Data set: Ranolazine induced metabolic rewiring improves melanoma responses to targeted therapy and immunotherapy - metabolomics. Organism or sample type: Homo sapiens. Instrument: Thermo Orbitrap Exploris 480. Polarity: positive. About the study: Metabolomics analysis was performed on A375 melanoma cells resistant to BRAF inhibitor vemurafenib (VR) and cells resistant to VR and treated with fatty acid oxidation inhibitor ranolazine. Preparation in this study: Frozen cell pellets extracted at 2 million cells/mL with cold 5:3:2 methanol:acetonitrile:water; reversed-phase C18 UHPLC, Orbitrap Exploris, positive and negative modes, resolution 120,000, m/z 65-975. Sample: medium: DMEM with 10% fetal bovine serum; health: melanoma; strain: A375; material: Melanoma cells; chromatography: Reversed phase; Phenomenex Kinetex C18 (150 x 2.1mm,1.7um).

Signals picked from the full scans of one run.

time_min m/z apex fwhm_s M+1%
0.77 158.045 2.6e5 2 -
0.77 236.998 2.1e5 2 -
0.77 188.035 1.7e5 2 -
0.77 242.100 1.6e5 3 -
0.77 323.080 1.3e5 3 -
0.77 206.131 8.5e4 76 -
0.77 464.018 7.5e4 3 -
0.77 79.021 6.8e4 2 -
0.77 231.904 4.9e4 6 -
0.77 317.996 4.8e4 2 -
0.77 339.978 4.7e4 2 -
0.77 123.044 4.3e4 3 -
0.77 114.055 1.8e5 73 -
0.77 229.907 1.6e5 6 -
0.77 227.408 1.0e5 11 -
0.77 251.889 7.0e4 4 -
0.77 320.866 6.8e4 2 -
0.77 304.066 6.3e4 2 -
0.77 298.246 4.0e4 3 -
0.78 144.138 2.4e5 81 -
0.78 187.133 9.8e4 10 -
0.78 178.993 9.4e4 3 -
0.78 284.889 5.2e4 3 -
0.78 171.102 5.4e4 3 -
0.79 322.077 9.6e5 3 -
0.79 172.956 6.9e5 6 4
0.79 283.282 3.2e5 82 -
0.79 220.019 1.8e5 2 -
0.79 146.165 1.0e5 3 -
0.79 344.059 5.4e5 3 11
0.79 441.189 1.3e5 8 30
0.79 366.041 9.7e4 2 -
0.79 90.008 8.7e4 2 -
0.79 149.940 7.2e4 6 -
0.79 99.012 7.0e4 7 -
0.79 133.927 5.1e4 8 -
0.80 327.080 2.3e5 3 -
0.80 257.267 2.2e5 79 -
0.80 175.090 1.8e5 81 -
0.80 450.019 1.5e5 5 -
